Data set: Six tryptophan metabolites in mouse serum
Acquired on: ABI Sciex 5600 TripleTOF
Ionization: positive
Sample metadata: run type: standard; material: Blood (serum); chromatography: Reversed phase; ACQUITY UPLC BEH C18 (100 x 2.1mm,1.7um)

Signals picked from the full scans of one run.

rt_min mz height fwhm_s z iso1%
14.68 422.7626 3.7e3 114 - -
14.68 796.0759 2.9e3 21 - -
14.68 848.5957 1.4e3 21 - -
14.68 791.6180 1.3e3 13 - -
14.68 800.5470 1.2e3 13 - -
14.72 836.6075 3.2e4 186 - -
14.72 792.5526 4.5e3 18 1 42
14.72 775.6075 2.8e3 26 - -
14.72 744.5479 2.7e3 31 - -
14.72 441.2065 1.8e3 18 - -
14.72 445.7619 1.8e3 36 - -
14.72 877.5935 1.8e3 21 - -
14.72 839.5756 1.3e3 16 - -
14.76 787.6861 8.0e3 13 - -
14.76 857.5831 6.3e3 80 - -
14.76 838.5560 3.3e3 39 - -
14.76 822.6360 3.2e3 26 - -
14.76 433.7615 3.0e3 16 - -
14.76 632.2774 2.3e3 13 - -
14.76 827.5685 2.2e3 16 - -
14.76 807.5662 2.2e3 49 - -
14.76 841.5738 2.0e3 16 - -
14.76 748.6090 1.8e3 36 - -
14.76 906.5714 1.8e3 36 - -
14.76 284.2942 1.7e3 18 - -
14.76 736.5730 1.7e3 28 - -
14.76 384.3269 1.1e3 21 - -
14.76 848.5620 1.1e3 8 - -
14.81 811.6619 8.5e3 80 - -
14.81 818.5959 4.6e3 52 - -
14.81 785.6666 2.5e3 23 - -
14.81 814.0485 2.3e3 13 - -
14.81 839.6348 1.3e3 18 - -
14.85 422.2647 4.2e3 179 - -
14.85 785.1112 3.2e3 10 - -
14.85 420.7709 2.0e3 13 - -
14.85 865.5227 1.9e3 10 - -
14.85 228.1947 1.5e3 10 - -
14.85 889.5153 1.4e3 34 - -
14.85 833.6377 1.4e3 21 - -
